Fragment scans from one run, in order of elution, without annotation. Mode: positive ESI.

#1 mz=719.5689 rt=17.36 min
MZ,Relative
184.0634,100
595.4612,60
701.5571,20

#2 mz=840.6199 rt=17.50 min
MZ,Relative
184.0731,100
502.3279,45
146.9814,29
657.4915,23
227.1997,15
635.4940,7
503.3237,7
528.3400,6
609.7507,6
780.5093,6
196.2465,6
802.9462,5
411.0900,5
101.0185,5
98.0244,5
105.1244,5

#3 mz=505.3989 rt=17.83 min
MZ,Relative
496.9810,100
487.5023,37
488.4054,11
447.2304,10
475.1877,10
433.3890,9
449.3788,6
265.1438,6
445.1938,6
486.3810,6
411.3306,5
469.7757,5
248.2263,5
423.3530,5
266.2795,5
355.0907,4
121.1161,4

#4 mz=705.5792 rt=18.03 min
MZ,Relative
184.0543,100
185.0021,19
686.5759,13

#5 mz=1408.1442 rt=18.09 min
MZ,Relative
184.0733,100
185.0768,11
124.9998,10

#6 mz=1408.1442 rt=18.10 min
MZ,Relative
704.5992,100
703.7601,90
887.6749,69
886.7836,53
705.5093,21
888.6010,19
718.6516,4

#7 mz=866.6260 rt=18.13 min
MZ,Relative
808.5683,100
807.4096,17
848.7782,13
828.5951,5

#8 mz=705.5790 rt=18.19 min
MZ,Relative
184.0728,100
185.0272,20
686.5855,13

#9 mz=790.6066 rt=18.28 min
MZ,Relative
184.0424,100
732.5526,66
649.5385,17
524.4008,5
476.3242,4

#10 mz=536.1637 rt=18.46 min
MZ,Relative
281.0512,100
299.0619,43
149.0449,37
415.0371,37
147.0658,21
326.9662,17
341.0180,16
221.0846,13
344.9768,13
223.0638,9
359.0289,7
282.0514,6

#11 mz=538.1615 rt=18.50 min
MZ,Relative
521.1391,100
505.1500,42
520.3500,31
504.1859,11
283.0769,11
281.0692,10
282.0932,6

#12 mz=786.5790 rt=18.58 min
MZ,Relative
184.0733,100
185.0768,44
186.0776,44
645.4850,12
187.0811,9
124.9997,5

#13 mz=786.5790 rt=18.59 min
MZ,Relative
184.0448,100
743.5029,83
645.5209,66
185.0630,48
186.0612,44
187.0567,11
663.4927,6

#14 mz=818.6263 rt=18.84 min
MZ,Relative
184.0176,100
760.6429,18
780.7027,15
759.6546,9

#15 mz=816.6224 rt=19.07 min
MZ,Relative
184.0167,100
675.5276,22
550.2859,16
758.5745,13
674.7497,7
757.5113,5
756.5916,4

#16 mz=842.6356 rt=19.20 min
MZ,Relative
184.0730,100
659.4998,77
146.9817,28
637.5180,18
783.4910,10
760.4837,10

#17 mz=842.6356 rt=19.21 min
MZ,Relative
783.5090,100
784.6458,54
659.6205,14
760.5407,6
184.0269,4

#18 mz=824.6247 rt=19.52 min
MZ,Relative
184.0733,100
198.0887,18
185.0767,16
125.0010,6
669.3796,4

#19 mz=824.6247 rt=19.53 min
MZ,Relative
765.4304,100
766.5966,45
184.0506,8
641.5900,5
789.6348,5

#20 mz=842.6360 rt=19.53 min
MZ,Relative
784.6281,100
783.4669,67
184.1187,30
782.4893,18
458.1384,5
550.3071,5

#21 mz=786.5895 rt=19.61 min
MZ,Relative
184.0374,100
185.0358,21
186.0609,9
743.5180,7

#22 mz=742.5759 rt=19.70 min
MZ,Relative
184.0854,100
601.5888,51
602.4704,16
502.3847,10

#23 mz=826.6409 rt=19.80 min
MZ,Relative
768.6197,100
767.5798,70
184.0588,28
791.6913,18
464.4398,17
627.5829,13
790.6491,12
794.6899,9
808.5978,7
685.2845,6
806.6075,5
415.2444,5
636.3187,5
735.8032,4
764.4849,4
810.1165,4
629.4419,4
605.4526,4
621.2746,4

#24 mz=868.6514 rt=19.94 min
MZ,Relative
184.0732,100
550.3118,4

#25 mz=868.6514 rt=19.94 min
MZ,Relative
810.6644,100
808.6087,11
809.5458,10
184.0838,5

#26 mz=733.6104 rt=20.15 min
MZ,Relative
184.0337,100
184.9972,17
714.5764,14

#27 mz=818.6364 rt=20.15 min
MZ,Relative
760.6621,100
184.0893,22
759.6157,19
758.7404,8

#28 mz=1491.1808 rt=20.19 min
MZ,Relative
943.6560,100
760.6205,86
731.6222,57
944.6016,22
761.5756,14
732.6169,10
774.6239,10

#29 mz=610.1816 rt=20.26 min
MZ,Relative
355.0702,100
221.0845,35
281.0513,25
285.0097,18
400.9848,17
266.9992,16
149.0449,13
299.0619,10
415.0370,10
239.0951,7
147.0657,7
356.0703,4

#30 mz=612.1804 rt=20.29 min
MZ,Relative
357.0529,100
355.0812,58
356.1049,38
579.0742,11
595.0934,5
373.0949,5
221.0674,4
281.0388,4
283.0103,4

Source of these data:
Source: Homo sapiens
Preparation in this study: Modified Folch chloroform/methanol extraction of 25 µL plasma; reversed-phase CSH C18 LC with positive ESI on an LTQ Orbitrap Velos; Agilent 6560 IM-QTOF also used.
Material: plasma
Method: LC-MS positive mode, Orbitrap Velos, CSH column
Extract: modified Folch chloroform/methanol
Project: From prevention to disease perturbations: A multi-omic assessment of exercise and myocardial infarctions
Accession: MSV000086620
